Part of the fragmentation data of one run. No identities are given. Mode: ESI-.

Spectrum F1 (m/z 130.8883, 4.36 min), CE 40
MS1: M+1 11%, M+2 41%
73.105 : 1
102.987 : 6
115.920 : 2
130.888 : 100

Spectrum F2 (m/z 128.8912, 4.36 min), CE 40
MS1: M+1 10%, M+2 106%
61.987 : 2
74.330 : 1
77.784 : 1
78.419 : 2
102.988 : 5
128.891 : 100

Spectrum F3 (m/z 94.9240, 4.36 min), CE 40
78.958 : 100
79.956 : 8
94.924 : 57

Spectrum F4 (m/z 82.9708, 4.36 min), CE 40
57.920 : 72
59.076 : 89
66.004 : 100
68.982 : 83
70.025 : 78
74.897 : 80

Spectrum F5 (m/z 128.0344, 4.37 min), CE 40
57.083 : 14
88.038 : 20
128.034 : 100

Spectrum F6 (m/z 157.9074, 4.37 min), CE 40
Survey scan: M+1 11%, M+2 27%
61.987 : 37
70.998 : 10
86.993 : 19
100.933 : 3
102.988 : 32
103.989 : 2
114.988 : 19
115.920 : 2
122.893 : 2
125.872 : 5
127.869 : 3
130.983 : 100
131.984 : 6
157.907 : 30

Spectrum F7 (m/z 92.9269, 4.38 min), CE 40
62.486 : 7
92.927 : 100

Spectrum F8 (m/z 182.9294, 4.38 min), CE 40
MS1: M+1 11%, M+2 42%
61.987 : 100
146.969 : 3
182.929 : 53

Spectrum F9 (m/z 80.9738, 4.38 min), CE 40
61.356 : 90
65.802 : 100

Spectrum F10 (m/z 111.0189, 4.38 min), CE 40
110.925 : 100
111.019 : 78

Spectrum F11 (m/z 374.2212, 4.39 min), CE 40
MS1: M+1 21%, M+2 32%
80.059 : 30
215.047 : 54
303.062 : 54
374.223 : 100

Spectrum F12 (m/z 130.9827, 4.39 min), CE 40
59.899 : 22
102.988 : 100
115.919 : 35

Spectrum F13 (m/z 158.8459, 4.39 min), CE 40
61.987 : 10
70.998 : 11
86.993 : 21
87.994 : 2
102.988 : 33
103.989 : 5
114.988 : 18
115.989 : 2
127.869 : 4
130.983 : 100
131.984 : 14
132.980 : 7
141.867 : 2
158.846 : 10

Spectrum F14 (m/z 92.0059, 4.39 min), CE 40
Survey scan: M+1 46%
82.968 : 100

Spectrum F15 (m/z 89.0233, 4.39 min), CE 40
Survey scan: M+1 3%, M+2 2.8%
71.013 : 3
87.008 : 2
89.023 : 100

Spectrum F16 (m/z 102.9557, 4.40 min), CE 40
50.170 : 49
52.321 : 50
57.034 : 59
88.307 : 47
92.959 : 100

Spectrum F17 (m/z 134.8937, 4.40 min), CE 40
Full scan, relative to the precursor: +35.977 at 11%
92.025 : 12
99.925 : 3
134.893 : 100

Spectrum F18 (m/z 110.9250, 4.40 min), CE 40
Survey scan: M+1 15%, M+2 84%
74.573 : 12
110.925 : 100

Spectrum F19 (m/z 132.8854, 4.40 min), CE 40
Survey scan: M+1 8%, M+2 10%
92.024 : 14
104.986 : 4
113.999 : 4
115.920 : 7
132.886 : 100

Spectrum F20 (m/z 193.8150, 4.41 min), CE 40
61.987 : 2
158.846 : 10
160.841 : 100
193.815 : 4

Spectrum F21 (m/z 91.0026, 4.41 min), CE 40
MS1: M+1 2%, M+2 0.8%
53.481 : 97
80.051 : 100
82.973 : 71

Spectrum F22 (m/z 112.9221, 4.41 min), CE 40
77.072 : 11
102.988 : 25
104.745 : 12
112.922 : 100

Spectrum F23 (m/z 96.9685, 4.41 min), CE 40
78.958 : 100
79.956 : 13

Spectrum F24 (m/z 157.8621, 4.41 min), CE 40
61.987 : 40
70.998 : 10
86.993 : 19
100.932 : 2
102.988 : 30
103.988 : 2
114.988 : 19
115.919 : 2
125.872 : 5
127.870 : 3
130.983 : 100
131.984 : 6
141.867 : 2
157.864 : 12

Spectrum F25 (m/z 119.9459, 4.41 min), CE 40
61.987 : 100
76.964 : 12
80.058 : 7
92.959 : 66
93.960 : 7

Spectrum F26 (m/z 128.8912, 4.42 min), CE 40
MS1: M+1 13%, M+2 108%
61.987 : 2
85.065 : 2
102.987 : 3
128.891 : 100

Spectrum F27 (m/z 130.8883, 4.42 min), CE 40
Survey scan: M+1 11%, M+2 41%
85.064 : 3
102.988 : 5
130.888 : 100

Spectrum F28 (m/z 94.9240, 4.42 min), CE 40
70.077 : 4
78.958 : 100
79.957 : 10
94.924 : 57

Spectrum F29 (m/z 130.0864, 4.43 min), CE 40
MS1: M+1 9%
85.065 : 22
102.988 : 33
130.086 : 100

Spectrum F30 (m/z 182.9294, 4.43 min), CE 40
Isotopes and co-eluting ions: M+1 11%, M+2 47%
61.987 : 100
146.969 : 3
148.968 : 1
182.929 : 51

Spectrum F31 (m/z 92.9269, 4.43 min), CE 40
52.420 : 5
92.927 : 100

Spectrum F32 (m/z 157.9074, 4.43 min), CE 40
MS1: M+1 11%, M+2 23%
61.987 : 36
70.998 : 6
86.993 : 16
100.933 : 2
102.988 : 37
103.988 : 2
114.988 : 13
115.920 : 2
122.893 : 2
125.872 : 6
127.869 : 3
130.983 : 100
131.984 : 6
157.908 : 29

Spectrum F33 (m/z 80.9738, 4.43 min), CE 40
80.109 : 3
80.916 : 100

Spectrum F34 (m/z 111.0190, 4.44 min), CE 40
56.470 : 16
78.671 : 17
111.019 : 100

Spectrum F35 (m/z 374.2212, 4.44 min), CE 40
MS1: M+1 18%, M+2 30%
217.199 : 26
238.856 : 28
284.780 : 23
374.221 : 100

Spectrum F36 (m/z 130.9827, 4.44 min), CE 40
85.065 : 40
102.987 : 100
103.988 : 27
115.920 : 47

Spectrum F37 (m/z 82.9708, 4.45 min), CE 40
52.985 : 83
53.507 : 98
60.872 : 86
61.709 : 92
66.050 : 84
66.548 : 84
67.113 : 86
67.609 : 88
68.268 : 93
72.304 : 97
73.362 : 85
74.821 : 95
76.763 : 85
81.286 : 100

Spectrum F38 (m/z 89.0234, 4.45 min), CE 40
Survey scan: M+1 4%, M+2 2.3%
71.013 : 2
71.911 : 1
87.008 : 2
89.023 : 100

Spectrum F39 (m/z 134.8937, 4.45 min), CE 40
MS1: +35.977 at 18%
92.024 : 12
93.032 : 2
99.924 : 5
134.893 : 100

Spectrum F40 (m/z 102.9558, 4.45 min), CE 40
92.959 : 100
94.023 : 51

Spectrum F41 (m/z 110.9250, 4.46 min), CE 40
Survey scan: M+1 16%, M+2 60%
50.678 : 8
59.215 : 8
110.925 : 100

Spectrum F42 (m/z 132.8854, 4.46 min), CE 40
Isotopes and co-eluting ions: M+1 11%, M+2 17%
92.024 : 10
99.925 : 5
104.984 : 3
107.036 : 5
132.885 : 100

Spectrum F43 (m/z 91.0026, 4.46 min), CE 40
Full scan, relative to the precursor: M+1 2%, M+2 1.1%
58.967 : 80
88.561 : 100

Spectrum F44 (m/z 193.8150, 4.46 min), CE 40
61.987 : 2
158.846 : 10
160.841 : 100
193.815 : 4

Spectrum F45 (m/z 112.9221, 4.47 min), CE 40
86.992 : 12
97.930 : 14
102.987 : 18
112.922 : 100

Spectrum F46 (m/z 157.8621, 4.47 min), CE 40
61.987 : 41
70.998 : 11
86.993 : 19
100.933 : 2
102.988 : 30
103.989 : 2
114.988 : 20
115.920 : 3
122.893 : 2
125.872 : 7
127.870 : 2
130.983 : 100
131.984 : 7
157.863 : 10

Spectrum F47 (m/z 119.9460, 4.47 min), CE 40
61.987 : 100
72.059 : 7
76.964 : 7
92.959 : 62

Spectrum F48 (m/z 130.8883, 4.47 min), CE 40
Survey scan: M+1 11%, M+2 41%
85.065 : 2
102.988 : 6
115.920 : 2
130.888 : 100

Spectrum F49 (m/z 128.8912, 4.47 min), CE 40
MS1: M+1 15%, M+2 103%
85.064 : 2
102.987 : 4
128.891 : 100

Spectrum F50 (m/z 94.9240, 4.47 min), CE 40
78.958 : 100
79.956 : 10
94.924 : 57

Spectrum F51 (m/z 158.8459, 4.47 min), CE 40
61.987 : 11
70.998 : 11
86.993 : 20
100.933 : 3
102.988 : 33
103.988 : 3
114.988 : 19
115.920 : 3
115.988 : 3
127.869 : 3
130.983 : 100
131.984 : 14
132.981 : 6
158.846 : 11

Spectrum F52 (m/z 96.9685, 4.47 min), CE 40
78.958 : 100
79.956 : 14
90.063 : 4

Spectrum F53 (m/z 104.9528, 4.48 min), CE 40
61.000 : 48
91.036 : 61
92.959 : 100

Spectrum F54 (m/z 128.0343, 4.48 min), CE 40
64.330 : 15
77.693 : 15
80.067 : 21
128.034 : 100

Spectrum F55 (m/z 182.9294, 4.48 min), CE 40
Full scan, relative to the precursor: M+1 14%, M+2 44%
61.987 : 100
146.969 : 2
182.929 : 51

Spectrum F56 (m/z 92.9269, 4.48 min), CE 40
67.289 : 5
88.123 : 5
92.927 : 100

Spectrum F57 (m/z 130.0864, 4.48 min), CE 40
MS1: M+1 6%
102.987 : 34
130.087 : 100

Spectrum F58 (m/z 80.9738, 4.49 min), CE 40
59.360 : 93
75.069 : 100
75.284 : 84

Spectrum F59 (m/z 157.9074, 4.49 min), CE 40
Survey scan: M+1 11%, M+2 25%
61.987 : 44
70.998 : 11
86.993 : 20
100.933 : 3
102.988 : 34
103.989 : 2
114.988 : 19
115.920 : 3
125.872 : 8
127.869 : 2
130.983 : 100
131.984 : 7
141.868 : 2
157.907 : 36

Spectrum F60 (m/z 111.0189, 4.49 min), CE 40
67.942 : 16
73.886 : 17
102.970 : 15
111.019 : 100

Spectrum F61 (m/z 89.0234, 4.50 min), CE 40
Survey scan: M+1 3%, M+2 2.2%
71.013 : 3
87.008 : 2
89.023 : 100

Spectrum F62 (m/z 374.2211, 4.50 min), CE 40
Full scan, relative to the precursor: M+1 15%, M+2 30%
63.474 : 21
65.194 : 19
101.830 : 20
303.106 : 23
374.220 : 100

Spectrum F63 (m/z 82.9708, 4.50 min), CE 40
65.116 : 98
65.123 : 100

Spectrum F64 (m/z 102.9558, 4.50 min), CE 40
54.352 : 100
76.963 : 82
92.959 : 96

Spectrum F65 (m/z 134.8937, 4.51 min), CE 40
61.912 : 2
75.038 : 2
92.024 : 9
99.925 : 3
134.893 : 100

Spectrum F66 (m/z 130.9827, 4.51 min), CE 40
102.988 : 100
103.989 : 28
115.920 : 53

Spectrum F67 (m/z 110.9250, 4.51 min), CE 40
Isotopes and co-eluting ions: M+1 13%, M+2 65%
85.274 : 9
110.925 : 100

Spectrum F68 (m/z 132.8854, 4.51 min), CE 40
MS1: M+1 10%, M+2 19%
92.024 : 13
99.924 : 4
107.036 : 4
115.920 : 6
132.886 : 100

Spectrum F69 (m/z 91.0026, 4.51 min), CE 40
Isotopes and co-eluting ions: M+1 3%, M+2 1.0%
91.028 : 100

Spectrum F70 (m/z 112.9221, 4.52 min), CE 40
102.988 : 22
112.922 : 100

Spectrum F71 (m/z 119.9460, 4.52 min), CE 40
53.927 : 8
61.987 : 100
76.964 : 15
92.959 : 68

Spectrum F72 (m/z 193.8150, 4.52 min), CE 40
61.987 : 3
158.846 : 10
160.841 : 100
160.891 : 1
164.964 : 1
193.815 : 4

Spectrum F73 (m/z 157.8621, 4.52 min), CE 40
61.987 : 41
70.998 : 9
86.993 : 19
100.933 : 2
102.988 : 31
103.989 : 2
114.988 : 19
115.920 : 2
122.893 : 2
125.872 : 5
127.869 : 2
130.983 : 100
131.984 : 7
157.863 : 12

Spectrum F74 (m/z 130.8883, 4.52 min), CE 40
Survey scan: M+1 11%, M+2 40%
85.065 : 1
102.987 : 5
130.888 : 100

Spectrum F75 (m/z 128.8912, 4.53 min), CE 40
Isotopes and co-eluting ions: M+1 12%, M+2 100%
102.987 : 4
128.891 : 100

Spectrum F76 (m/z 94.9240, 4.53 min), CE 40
78.958 : 100
79.956 : 12
94.924 : 60

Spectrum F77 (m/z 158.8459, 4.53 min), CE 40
61.987 : 11
70.998 : 9
86.993 : 18
87.994 : 3
102.988 : 32
103.989 : 5
114.988 : 18
115.919 : 3
115.989 : 3
127.870 : 3
130.983 : 100
131.984 : 14
132.981 : 6
158.845 : 10

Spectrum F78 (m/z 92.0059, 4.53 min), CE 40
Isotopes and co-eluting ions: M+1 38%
80.140 : 100

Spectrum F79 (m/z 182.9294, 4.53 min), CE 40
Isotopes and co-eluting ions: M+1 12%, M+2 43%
61.987 : 100
146.971 : 2
182.930 : 47

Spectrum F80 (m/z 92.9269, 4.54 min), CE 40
73.897 : 5
92.927 : 100

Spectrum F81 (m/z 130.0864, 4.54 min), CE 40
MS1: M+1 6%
85.065 : 11
102.987 : 41
130.086 : 100

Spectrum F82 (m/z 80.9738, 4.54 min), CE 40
66.524 : 100

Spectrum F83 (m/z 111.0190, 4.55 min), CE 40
68.995 : 14
100.123 : 13
111.020 : 100

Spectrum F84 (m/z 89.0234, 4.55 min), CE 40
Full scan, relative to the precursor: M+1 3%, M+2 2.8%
71.013 : 3
87.008 : 2
89.023 : 100

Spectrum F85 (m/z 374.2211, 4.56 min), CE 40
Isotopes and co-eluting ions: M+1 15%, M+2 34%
157.823 : 20
374.218 : 100

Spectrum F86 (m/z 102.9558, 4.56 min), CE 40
59.336 : 49
61.358 : 56
74.993 : 65
92.959 : 100

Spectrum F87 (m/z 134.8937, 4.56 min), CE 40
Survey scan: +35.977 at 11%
92.024 : 10
99.925 : 5
134.893 : 100

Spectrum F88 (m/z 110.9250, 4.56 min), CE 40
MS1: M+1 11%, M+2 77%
76.045 : 9
76.873 : 9
110.925 : 100

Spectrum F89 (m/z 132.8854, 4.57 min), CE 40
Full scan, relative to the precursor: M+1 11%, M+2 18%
56.969 : 3
92.024 : 9
99.924 : 4
104.986 : 4
115.919 : 8
132.885 : 100

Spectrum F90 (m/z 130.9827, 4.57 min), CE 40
85.065 : 21
102.987 : 100
115.920 : 55

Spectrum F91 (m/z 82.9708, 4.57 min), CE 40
51.174 : 100
60.347 : 97

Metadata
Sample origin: Homo sapiens
Acquired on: Thermo Orbitrap Exploris 120
Study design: Whole blood metabolomics of patients with maple syrup urine disease (BCKDHA mutation), patients after liver transplantation, and healthy controls. The design compares disease and post-transplant groups with healthy controls in positive and negative ion modes.
Sample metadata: material: whole blood; method: negative ion mode, C18; chromatography: Reversed phase; ACQUITY UPLC BEH C18 (100 x 2.1mm,1.7um)
Data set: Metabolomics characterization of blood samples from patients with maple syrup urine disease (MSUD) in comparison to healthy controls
